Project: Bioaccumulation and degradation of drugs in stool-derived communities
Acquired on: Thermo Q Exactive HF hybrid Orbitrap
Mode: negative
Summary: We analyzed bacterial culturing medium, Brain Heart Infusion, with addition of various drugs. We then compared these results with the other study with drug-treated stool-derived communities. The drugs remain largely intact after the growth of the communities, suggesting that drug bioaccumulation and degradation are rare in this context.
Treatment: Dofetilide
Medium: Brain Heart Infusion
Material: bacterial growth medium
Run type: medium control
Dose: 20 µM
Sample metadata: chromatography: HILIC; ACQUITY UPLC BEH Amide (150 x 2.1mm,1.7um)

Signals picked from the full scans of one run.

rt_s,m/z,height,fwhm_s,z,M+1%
143,243.146,1.8e5,3,-,-
143,615.315,1.8e5,2,-,-
143,277.071,1.5e5,1,-,-
143,356.124,1.4e5,2,-,-
143,134.864,1.4e5,7,-,-
143,159.029,1.3e5,2,-,-
144,427.176,1.5e6,2,1,19
144,174.040,1.1e6,5,1,8
144,188.056,1.1e6,6,-,-
144,356.183,9.6e5,3,1,13
144,241.094,5.6e5,4,-,-
144,273.088,5.2e5,2,-,-
144,399.164,4.8e5,2,-,-
144,393.200,4.3e5,2,-,-
144,387.150,4.0e5,2,-,-
144,283.069,3.9e5,3,-,-
144,313.114,3.9e5,9,-,-
144,521.277,2.2e5,2,-,-
144,211.072,2.0e5,4,-,-
144,264.055,1.9e5,3,-,-
144,440.252,1.8e5,6,-,-
144,152.048,1.3e5,3,-,-
144,367.154,2.4e5,2,-,-
144,420.235,1.5e5,2,-,-
144,525.305,1.3e5,3,-,-
144,442.144,1.3e5,2,-,-
145,226.131,6.0e5,3,-,-
145,190.928,5.4e5,7,-,-
145,534.297,3.6e5,2,-,-
145,514.325,2.2e5,3,-,-
145,253.119,1.6e5,3,-,-
145,272.137,1.4e5,3,-,-
145,400.170,1.5e6,2,1,14
145,406.220,1.3e6,3,1,19
145,573.362,1.2e6,2,1,29
145,502.325,9.9e5,2,-,-
145,417.199,3.8e5,2,-,-
145,431.288,3.8e5,2,-,-
145,146.938,3.2e5,6,-,-
145,298.177,2.4e5,6,-,-
145,137.986,2.3e5,3,-,-
145,329.133,2.1e5,3,-,-
145,112.962,1.9e5,8,-,-
145,119.038,1.4e5,5,-,-
145,310.078,9.5e5,2,-,-
145,728.346,8.2e5,2,1,39
145,202.072,5.3e5,5,-,-
145,633.326,4.8e5,4,1,37
145,157.061,3.6e5,3,-,-
145,335.183,3.3e5,2,-,-
145,232.082,2.2e5,3,-,-
145,337.126,1.6e5,4,-,-
145,100.003,1.6e5,5,-,-
145,71.544,1.5e5,3,-,-
145,251.117,1.4e5,2,-,-
145,71.545,1.4e5,3,-,-
145,242.187,1.4e5,2,-,-
146,219.044,8.2e5,3,-,-
146,61.987,6.4e5,2,-,-
146,513.304,2.9e5,2,-,-
146,349.173,2.9e5,2,-,-
146,374.088,2.1e5,3,-,-
146,368.120,2.1e5,5,-,-
146,399.108,2.0e5,3,-,-
146,326.109,1.8e5,2,-,-
146,126.055,1.6e5,2,-,-
146,369.214,1.5e5,2,-,-
146,387.225,9.2e5,2,1,16
146,146.045,8.2e5,2,-,-
146,301.141,7.5e5,2,-,-
146,98.024,4.3e5,3,-,-
146,241.083,3.6e5,3,-,-
146,201.051,3.2e5,3,-,-
146,370.136,3.1e5,3,-,-
146,343.199,3.1e5,4,-,-
146,193.073,2.8e5,2,-,-
146,516.250,2.7e5,3,-,-
146,74.024,2.4e5,2,-,-
146,469.230,2.0e5,3,-,-
146,243.098,1.9e5,3,-,-
146,294.083,1.9e5,2,-,-
146,273.109,1.7e5,4,-,-
146,70.029,1.5e5,2,-,-
146,484.278,1.5e5,2,-,-
146,301.177,1.4e5,3,-,-
146,492.257,1.4e5,3,-,-
146,100.040,1.4e5,3,-,-
146,185.093,1.3e5,2,-,-
146,423.202,1.3e5,3,-,-
147,161.045,1.5e6,4,-,-
147,113.024,1.3e6,4,-,-
147,287.125,9.7e5,3,-,-
147,293.974,9.3e5,3,-,-
147,448.231,7.3e5,2,1,17
147,277.119,7.2e5,3,1,19
147,302.136,7.0e5,2,-,-
147,355.162,6.3e5,3,1,19
147,78.985,4.9e5,2,-,-
147,176.002,3.9e5,3,-,-
147,351.060,3.5e5,2,-,-
147,335.073,3.4e5,2,-,-
147,369.178,3.4e5,5,1,19
147,397.020,3.3e5,2,-,-
147,147.029,3.2e5,4,-,-
147,429.199,2.9e5,3,-,-
147,237.099,2.8e5,2,-,-
147,218.067,2.7e5,3,-,-
147,156.093,2.7e5,3,-,-
147,274.120,2.6e5,2,1,25
147,471.283,2.4e5,2,-,-
147,274.093,2.3e5,3,-,-
147,371.230,2.3e5,4,-,-
147,157.025,2.1e5,2,-,-
147,287.968,1.8e5,2,-,-
147,793.411,1.8e5,2,-,-
147,179.101,1.7e5,6,-,-
147,284.045,1.7e5,4,-,-
147,373.173,1.5e5,4,-,-
147,387.061,1.4e5,3,-,-
147,240.099,1.4e5,2,-,-
147,419.207,1.3e5,3,-,-
147,231.098,1.1e6,2,-,-
147,445.183,8.4e5,2,1,18
147,259.049,7.9e5,2,-,-
147,191.019,4.7e5,3,-,-
147,304.134,4.1e5,3,1,20
147,257.114,4.0e5,4,-,-
147,219.077,3.2e5,3,-,-
147,243.062,2.8e5,2,-,-
147,617.276,2.6e5,2,-,-
147,158.045,2.4e5,3,-,-
147,442.267,2.2e5,3,-,-
147,367.136,2.0e5,2,-,-
147,345.131,2.0e5,3,-,-
147,357.214,1.8e5,5,-,-
147,267.010,1.8e5,4,-,-
147,283.945,1.8e5,2,-,-
147,356.066,1.4e5,3,-,-
147,82.953,1.4e5,3,-,-
147,214.072,1.3e5,3,-,-
147,342.167,1.3e5,3,-,-
147,315.120,1.3e5,4,-,-
147,255.099,1.3e5,3,-,-
148,187.072,1.0e6,2,-,-
148,187.941,9.7e5,3,-,-
148,756.395,8.1e5,3,1,48
148,366.180,8.0e5,3,1,15
148,510.267,5.6e5,3,1,26
148,272.162,4.5e5,3,-,-
148,367.105,3.1e5,3,-,-
148,229.937,2.8e5,3,-,-
148,314.136,2.2e5,4,-,-
148,175.024,1.8e5,2,-,-
148,246.062,1.7e5,3,-,-
148,392.183,1.5e5,3,-,-
148,142.050,1.3e6,2,1,9
148,242.052,9.4e5,4,-,-
148,279.135,7.4e5,3,-,-
148,322.114,7.0e5,2,-,-
148,232.931,5.0e5,3,1,18
148,501.200,2.6e5,2,-,-
148,409.246,2.4e5,4,-,-
148,459.199,2.2e5,2,-,-
148,272.024,1.8e5,2,-,-
148,217.083,1.7e5,3,-,-
148,233.930,1.7e5,2,-,-
148,249.019,1.5e5,4,-,-
148,245.043,1.3e5,2,-,-
148,365.120,9.8e5,2,-,-
148,100.933,8.4e5,2,-,-
148,177.040,4.5e5,2,-,-
148,376.188,4.3e5,4,-,-
148,245.096,4.3e5,3,-,-
148,363.178,3.0e5,3,-,-
148,319.097,2.7e5,2,-,-
148,144.077,2.7e5,2,-,-
148,174.077,2.6e5,3,-,-
148,470.262,2.2e5,3,-,-
148,316.115,2.1e5,3,-,-
148,244.083,1.6e5,3,-,-
148,425.160,1.5e5,2,-,-
149,221.093,1.5e6,3,1,12
149,305.081,1.1e6,1,-,-
149,409.147,9.2e5,2,-,-
149,401.157,4.8e5,2,-,-
149,88.039,4.8e5,2,-,-
149,134.046,3.9e5,7,-,-
149,236.093,3.8e5,2,-,-
149,284.162,3.2e5,3,-,-
149,117.928,3.2e5,3,-,-
149,333.131,2.9e5,3,-,-
149,75.008,2.9e5,7,-,-
149,131.045,2.7e5,2,-,-
149,444.247,2.3e5,2,-,-
149,201.957,2.3e5,2,-,-
149,657.326,2.1e5,3,1,48
149,488.273,1.7e5,2,-,-
149,224.067,1.6e5,3,-,-
149,71.013,1.5e6,5,-,-
149,143.034,1.2e6,3,-,-
149,393.188,1.2e6,4,1,17
149,297.071,4.5e5,2,-,-
149,226.065,4.4e5,2,-,-
149,260.104,2.4e5,2,-,-
149,379.136,1.8e5,2,-,-
149,114.027,1.3e5,5,-,-
150,173.926,1.5e6,2,-,-
150,187.022,6.0e5,2,-,-
150,129.936,5.2e5,2,-,-
150,266.088,3.0e5,2,-,-
150,252.099,2.7e5,2,-,-
150,174.926,2.6e5,2,-,-
150,261.979,1.8e5,3,-,-
150,326.124,2.3e5,3,-,-
151,116.071,1.4e6,1,-,-
151,267.060,9.9e5,2,-,-
151,269.112,8.0e5,4,1,9
151,289.081,3.6e5,2,-,-
151,357.068,1.5e5,2,-,-
151,691.381,1.3e5,3,-,-
151,248.054,1.5e6,2,1,10
151,724.874,1.4e6,3,1,15
151,792.861,1.1e6,3,1,13
151,316.041,9.9e5,2,1,22
151,690.880,5.4e5,3,-,-
151,758.867,4.9e5,3,1,15
151,860.848,4.5e5,3,1,23
151,384.029,4.1e5,2,-,-
151,335.047,4.1e5,3,-,-
151,826.856,3.4e5,3,-,-
151,452.017,2.9e5,2,-,-
151,337.100,2.9e5,3,-,-
151,523.253,2.8e5,3,1,23
151,180.066,2.7e5,5,-,-
151,622.892,2.3e5,3,-,-
151,403.035,2.2e5,2,-,-
151,894.843,2.2e5,3,-,-
151,759.369,1.7e5,2,-,-
151,405.087,1.4e5,3,-,-
151,861.351,1.3e5,2,2,80
151,102.956,3.0e5,3,-,-
151,520.004,1.8e5,2,-,-
151,212.115,1.5e5,3,-,-
151,62.241,1.4e5,3,-,-
151,62.240,1.4e5,3,-,-
152,184.059,5.0e5,2,-,-
152,367.110,2.2e5,3,-,-
152,228.049,2.0e5,2,-,-
152,84.990,1.8e5,5,-,-
152,323.084,5.7e5,2,-,-
152,145.923,2.9e5,5,-,-
152,391.071,2.4e5,2,-,-
152,360.128,1.7e5,2,-,-
152,112.648,1.5e5,4,-,-
152,353.094,1.3e5,2,-,-
153,132.923,8.6e5,5,-,-
153,473.208,6.3e5,4,1,29
153,101.933,5.6e5,6,-,-
153,299.122,5.6e5,3,-,-
153,285.107,3.3e5,4,-,-
153,113.925,2.4e5,8,-,-
153,287.068,1.9e5,2,-,-
153,495.190,1.6e5,3,-,-
153,156.077,1.5e5,2,-,-
153,875.898,1.4e5,2,-,-
153,331.998,1.5e6,3,1,9
153,399.985,1.1e6,2,-,-
153,173.926,7.3e5,3,-,-
153,467.973,6.9e5,2,-,-
153,116.920,5.4e5,7,-,-
153,535.960,5.1e5,2,-,-
153,603.948,4.8e5,2,-,-
153,475.181,4.1e5,2,-,-
153,223.083,3.9e5,6,-,-
153,671.936,3.6e5,2,-,-
153,99.925,3.1e5,3,-,-
153,739.923,2.6e5,2,-,-
153,297.070,2.3e5,2,-,-
153,98.938,2.2e5,7,-,-
153,117.918,1.4e5,3,-,-
153,227.077,1.3e6,2,-,-
153,160.061,1.1e6,4,-,-
153,551.010,2.7e5,2,-,-
153,201.981,2.5e5,2,-,-
153,102.931,1.3e5,5,-,-
154,219.081,1.5e6,3,1,15
154,399.144,5.5e5,2,-,-
154,179.099,5.1e5,4,-,-
154,358.199,4.9e5,2,-,-
154,370.162,4.5e5,3,-,-
154,338.134,3.6e5,2,-,-
154,305.018,3.4e5,2,-,-
154,209.066,3.3e5,2,-,-
154,128.442,3.2e5,1,-,-
154,483.023,3.0e5,2,-,-
154,314.172,2.5e5,5,-,-
154,512.273,2.1e5,3,-,-
154,400.220,1.7e5,3,-,-
154,342.131,1.3e5,2,-,-
154,506.237,1.5e6,3,1,23
154,124.007,1.3e6,2,-,-
154,381.188,1.2e6,2,-,-
154,411.199,1.1e6,2,-,-
154,77.024,1.0e6,2,-,-
154,338.110,1.0e6,2,-,-
154,284.162,9.9e5,2,-,-
154,77.026,9.7e5,2,-,-
154,602.284,8.5e5,2,1,52
154,356.146,7.8e5,3,1,19
154,129.032,7.8e5,2,-,-
154,499.205,7.4e5,3,1,25
154,170.045,6.7e5,2,-,-
154,132.029,6.1e5,2,-,-
154,316.188,6.0e5,2,-,-
154,415.035,5.5e5,2,-,-
154,326.109,4.1e5,2,-,-
154,569.258,4.1e5,2,-,-
154,143.118,3.9e5,2,-,-
154,327.131,3.5e5,2,-,-
154,272.162,3.3e5,3,-,-
154,341.183,3.2e5,3,-,-
154,171.041,3.0e5,2,-,-
154,146.082,2.6e5,6,-,-
154,245.133,2.2e5,1,-,-
154,270.146,2.2e5,2,-,-
154,372.214,2.0e5,2,-,-
154,382.160,1.4e5,2,-,-
155,346.162,1.2e6,1,-,-
155,347.047,9.5e5,2,-,-
155,131.034,8.6e5,4,-,-
155,173.056,8.2e5,3,-,-
155,185.056,7.5e5,4,-,-
155,332.183,5.7e5,3,-,-
155,201.051,5.1e5,2,-,-
155,371.266,4.7e5,3,-,-
155,114.055,3.8e5,4,-,-
155,443.179,3.7e5,4,-,-
155,369.214,3.2e5,2,-,-
155,242.078,3.0e5,2,-,-
155,430.085,2.9e5,2,-,-
155,207.051,2.3e5,2,-,-
155,200.056,2.0e5,2,-,-
155,293.114,1.5e6,2,-,-
155,188.056,1.4e6,2,-,-
155,385.210,1.4e6,2,-,-
155,216.051,1.2e6,1,-,-
155,279.099,1.2e6,2,-,-
155,115.003,1.1e6,2,-,-
155,249.091,1.1e6,3,-,-
155,217.030,9.4e5,2,-,-
155,144.029,8.5e5,2,-,-
155,204.051,4.6e5,4,-,-
155,202.108,4.6e5,3,-,-
155,264.110,4.4e5,3,-,-
155,227.066,4.2e5,3,-,-
155,393.189,4.1e5,3,-,-
155,95.013,3.6e5,3,-,-
155,416.131,3.4e5,3,-,-
155,357.214,3.4e5,2,-,-
155,176.056,3.3e5,4,-,-
155,117.928,3.3e5,2,-,-
155,126.019,3.2e5,2,-,-
155,246.062,2.8e5,4,-,-
155,222.077,2.4e5,4,-,-
155,167.020,2.1e5,2,-,-
155,349.125,1.8e5,2,-,-
155,125.024,1.6e5,3,-,-
155,175.024,1.5e6,2,-,-
155,440.252,1.3e6,2,1,27
155,129.018,1.2e6,2,-,-
155,344.183,1.2e6,2,-,-
155,328.115,1.2e6,2,-,-
155,354.131,9.2e5,2,-,-
155,191.763,6.6e5,2,-,-
155,190.279,6.3e5,2,-,-
155,470.189,4.3e5,2,-,-
155,259.007,4.2e5,2,-,-
155,213.001,3.4e5,2,-,-
155,352.151,3.4e5,3,-,-
155,225.066,2.8e5,2,-,-
156,85.028,1.3e6,2,-,-
156,301.152,1.2e6,3,-,-
156,666.347,1.1e6,2,1,38
156,583.310,1.0e6,2,1,37
156,186.040,9.1e5,2,-,-
156,275.089,5.6e5,2,-,-
156,405.029,5.3e5,1,-,-
156,343.199,2.8e5,2,-,-
156,177.040,1.1e6,7,-,-
156,353.157,7.7e5,3,-,-
156,205.065,7.3e5,3,-,-
156,228.062,5.5e5,2,-,-
156,435.200,5.1e5,2,-,-
156,704.310,4.3e5,3,-,-
156,439.220,3.5e5,2,-,-
157,188.092,1.2e6,3,-,-
157,640.331,1.1e6,2,1,25
157,447.192,1.1e6,2,1,30
157,302.172,9.9e5,2,-,-
157,292.130,6.8e5,2,-,-
